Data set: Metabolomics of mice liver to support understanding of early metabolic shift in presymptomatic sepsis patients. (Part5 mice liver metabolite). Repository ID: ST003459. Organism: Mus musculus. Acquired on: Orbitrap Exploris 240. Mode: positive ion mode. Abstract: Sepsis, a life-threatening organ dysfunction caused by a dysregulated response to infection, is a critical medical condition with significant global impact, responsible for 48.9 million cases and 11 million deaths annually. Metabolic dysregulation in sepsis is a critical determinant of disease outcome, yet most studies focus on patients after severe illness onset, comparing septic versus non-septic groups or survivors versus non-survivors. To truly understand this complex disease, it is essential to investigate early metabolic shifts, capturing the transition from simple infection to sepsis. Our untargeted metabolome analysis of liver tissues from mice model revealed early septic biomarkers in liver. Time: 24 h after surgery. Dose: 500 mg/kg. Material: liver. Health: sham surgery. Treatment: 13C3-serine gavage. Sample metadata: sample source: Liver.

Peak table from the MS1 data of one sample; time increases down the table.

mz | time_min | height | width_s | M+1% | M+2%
359.229 | 6.02 | 2.4e5 | 3 | - | -
221.095 | 6.03 | 9.0e5 | 3 | - | -
373.245 | 6.03 | 8.1e5 | 3 | - | -
293.117 | 6.03 | 6.8e5 | 2 | - | -
213.160 | 6.03 | 5.4e5 | 4 | - | -
324.190 | 6.03 | 5.4e5 | 3 | - | -
450.218 | 6.03 | 4.8e5 | 3 | - | -
334.140 | 6.03 | 3.6e5 | 3 | - | -
290.171 | 6.03 | 1.9e5 | 4 | - | -
351.243 | 6.03 | 1.8e5 | 3 | 85 | -
526.361 | 6.03 | 1.7e5 | 7 | 82 | -
434.249 | 6.04 | 1.5e6 | 3 | 40 | -
296.158 | 6.04 | 1.4e6 | 3 | - | -
491.640 | 6.04 | 1.0e6 | 3 | 91 | -
397.232 | 6.04 | 8.4e5 | 3 | 43 | -
845.510 | 6.04 | 6.0e5 | 3 | 44 | -
553.801 | 6.04 | 4.2e5 | 3 | 68 | -
243.077 | 6.04 | 3.8e5 | 3 | - | -
470.633 | 6.04 | 3.8e5 | 3 | 76 | -
705.446 | 6.04 | 3.7e5 | 3 | 86 | -
648.689 | 6.04 | 3.4e5 | 3 | 104 | -
293.153 | 6.04 | 2.2e5 | 7 | - | -
446.739 | 6.04 | 1.9e5 | 3 | - | -
332.182 | 6.04 | 1.8e5 | 3 | - | -
445.240 | 6.04 | 1.7e5 | 3 | - | -
708.446 | 6.05 | 9.5e5 | 3 | 77 | -
292.133 | 6.05 | 8.8e5 | 3 | - | -
257.093 | 6.05 | 8.6e5 | 3 | - | -
736.957 | 6.05 | 6.0e5 | 3 | 73 | -
104.053 | 6.05 | 4.5e5 | 3 | - | -
132.102 | 6.05 | 3.6e5 | 5 | - | -
373.233 | 6.05 | 3.6e5 | 3 | - | -
313.186 | 6.05 | 3.5e5 | 4 | - | -
218.084 | 6.05 | 3.4e5 | 3 | - | -
480.270 | 6.05 | 2.4e5 | 3 | 46 | -
363.170 | 6.05 | 1.9e5 | 5 | - | -
456.767 | 6.06 | 6.5e5 | 3 | 38 | -
502.785 | 6.06 | 6.1e5 | 3 | 51 | -
422.745 | 6.06 | 4.4e5 | 3 | - | -
421.218 | 6.06 | 3.2e5 | 3 | - | -
771.404 | 6.06 | 2.6e5 | 3 | - | -
771.155 | 6.06 | 2.4e5 | 3 | 70 | -
770.902 | 6.06 | 1.6e5 | 3 | - | -
683.811 | 6.07 | 5.7e5 | 3 | 78 | -
453.259 | 6.07 | 5.2e5 | 3 | 58 | -
372.190 | 6.07 | 5.2e5 | 3 | 32 | -
405.255 | 6.07 | 5.1e5 | 2 | - | -
621.027 | 6.07 | 4.8e5 | 3 | 94 | -
687.712 | 6.07 | 4.7e5 | 3 | 128 | -
492.249 | 6.07 | 3.6e5 | 3 | - | -
260.160 | 6.07 | 3.4e5 | 5 | - | -
516.287 | 6.07 | 2.7e5 | 3 | - | -
525.652 | 6.07 | 2.3e5 | 3 | - | -
117.091 | 6.07 | 2.2e5 | 8 | - | -
598.794 | 6.07 | 1.9e5 | 3 | 73 | -
535.802 | 6.07 | 1.7e5 | 3 | 55 | -
616.691 | 6.07 | 1.7e5 | 3 | - | -
302.219 | 6.09 | 1.3e6 | 3 | - | -
302.111 | 6.09 | 1.0e6 | 3 | - | -
643.372 | 6.09 | 8.1e5 | 3 | 78 | -
374.182 | 6.09 | 8.0e5 | 3 | 25 | -
429.252 | 6.09 | 7.0e5 | 3 | 62 | -
478.625 | 6.09 | 6.5e5 | 3 | 70 | -
486.612 | 6.09 | 6.2e5 | 3 | 75 | -
435.272 | 6.09 | 5.8e5 | 3 | 24 | -
263.103 | 6.09 | 5.7e5 | 3 | - | -
844.995 | 6.09 | 5.4e5 | 3 | 89 | -
407.265 | 6.09 | 5.1e5 | 4 | - | -
717.434 | 6.09 | 4.4e5 | 3 | 78 | -
471.256 | 6.09 | 4.3e5 | 3 | - | -
729.415 | 6.09 | 4.0e5 | 2 | 92 | -
515.282 | 6.09 | 4.0e5 | 3 | - | -
371.229 | 6.09 | 3.6e5 | 4 | 21 | -
572.313 | 6.09 | 3.6e5 | 3 | 142 | -
135.102 | 6.09 | 2.7e5 | 7 | - | -
537.265 | 6.09 | 2.6e5 | 3 | - | -
605.692 | 6.09 | 2.5e5 | 2 | - | -
393.211 | 6.09 | 2.5e5 | 3 | - | -
361.209 | 6.09 | 2.3e5 | 4 | - | -
386.719 | 6.09 | 2.2e5 | 3 | - | -
336.159 | 6.09 | 1.9e5 | 3 | - | -
449.258 | 6.10 | 1.3e6 | 3 | 61 | -
354.889 | 6.10 | 9.8e5 | 3 | 54 | -
300.199 | 6.10 | 8.5e5 | 4 | 39 | -
673.384 | 6.10 | 7.8e5 | 3 | 69 | -
531.830 | 6.10 | 4.7e5 | 3 | - | -
614.343 | 6.10 | 3.8e5 | 3 | 126 | -
320.164 | 6.10 | 3.4e5 | 3 | - | -
436.733 | 6.10 | 3.2e5 | 3 | - | -
354.730 | 6.10 | 2.9e5 | 3 | - | -
318.203 | 6.10 | 2.6e5 | 3 | - | -
382.197 | 6.10 | 2.5e5 | 3 | - | -
580.661 | 6.10 | 2.2e5 | 3 | 115 | -
545.339 | 6.10 | 1.8e5 | 4 | - | -
599.390 | 6.11 | 7.2e5 | 4 | 35 | -
274.213 | 6.11 | 5.8e5 | 3 | - | -
406.901 | 6.11 | 5.3e5 | 3 | - | -
710.397 | 6.11 | 4.9e5 | 3 | 69 | -
587.345 | 6.11 | 4.5e5 | 3 | 96 | -
580.844 | 6.11 | 4.4e5 | 3 | - | -
